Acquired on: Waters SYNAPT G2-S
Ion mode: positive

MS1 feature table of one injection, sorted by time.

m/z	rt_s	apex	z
230.8893	967	5.1e3	-
190.9327	970	3.7e3	-
348.0690	970	2.5e3	-
347.8159	979	1.3e3	-
518.3191	983	2.0e3	-
250.8987	983	1.3e3	-
285.8797	983	8.6e2	-
544.3343	983	8.0e2	-
331.8416	983	5.4e2	-
418.7739	983	5.3e2	-
392.8145	987	1.4e3	-
357.8416	987	9.4e2	-
317.8171	987	6.8e2	-
375.8466	987	6.7e2	-
484.7238	987	5.7e2	-
417.7772	987	5.0e2	-
307.8603	990	3.2e3	-
295.8357	990	1.7e3	-
301.8462	990	7.2e2	-
347.8490	990	6.7e2	-
275.8885	990	6.2e2	-
385.7989	990	5.3e2	-
319.8178	990	3.8e2	-
538.2768	990	3.8e2	-
464.7790	990	3.3e2	-
289.8579	990	3.1e2	-
487.7631	990	2.6e2	-
396.7902	995	1.0e3	-
290.8583	995	8.9e2	-
414.2678	995	8.4e2	-
385.8354	995	6.4e2	-
325.8353	995	5.9e2	-
371.8124	995	5.3e2	-
519.3196	995	5.1e2	-
370.8396	995	5.0e2	-
470.7967	995	5.0e2	-
267.8736	995	4.9e2	-
305.8645	995	3.9e2	-
373.8065	995	3.1e2	-
405.7916	995	2.9e2	-
335.8294	995	2.7e2	-
279.8642	999	1.8e3	-
367.8282	999	1.2e3	-
339.8316	999	1.0e3	-
402.8069	999	1.0e3	1
334.8206	999	9.3e2	1
385.8057	999	8.8e2	-
419.7776	999	7.3e2	-
324.8292	999	6.2e2	-
408.7874	999	5.6e2	-
453.7824	999	5.2e2	-
386.8005	999	5.1e2	-
412.8004	999	4.7e2	-
387.8057	999	4.3e2	-
341.8404	999	4.1e2	-
538.2829	999	4.0e2	-
308.8594	999	3.6e2	-
462.7631	999	2.5e2	-
309.8557	1003	8.4e2	-
297.8348	1003	6.2e2	-
308.8700	1003	6.1e2	-
337.8612	1003	6.1e2	-
395.7965	1003	6.0e2	-
492.7772	1003	4.3e2	-
464.7475	1003	4.2e2	-
484.1154	1003	3.9e2	-
415.8007	1003	3.8e2	-
332.8467	1003	2.9e2	-
356.8030	1003	2.8e2	-
375.8138	1003	2.7e2	-
348.8852	1007	7.0e2	-
418.7690	1007	5.5e2	-
474.7736	1007	4.2e2	-
509.7424	1007	3.6e2	-
541.7187	1007	2.9e2	-
400.8099	1007	2.9e2	-
447.7698	1007	2.7e2	-
426.7852	1007	2.3e2	-
401.8106	1011	5.6e2	-
379.8267	1011	5.0e2	-
479.7462	1011	4.8e2	-
453.7876	1011	4.4e2	-
484.7609	1011	4.4e2	-
349.7899	1011	3.2e2	-
427.7936	1011	2.4e2	-
518.7291	1011	2.1e2	-
407.8197	1015	6.9e2	-
397.8001	1015	5.4e2	-
407.7872	1015	5.1e2	-
394.7887	1015	4.8e2	-
485.7638	1015	3.1e2	-
402.7695	1015	2.8e2	-
321.8797	1015	2.4e2	-
399.8010	1018	9.6e2	-
389.8096	1018	5.1e2	-
412.7936	1018	4.5e2	-
461.7654	1018	3.4e2	-
411.7506	1018	3.1e2	-
302.8160	1018	2.8e2	-
399.8282	1018	2.8e2	-
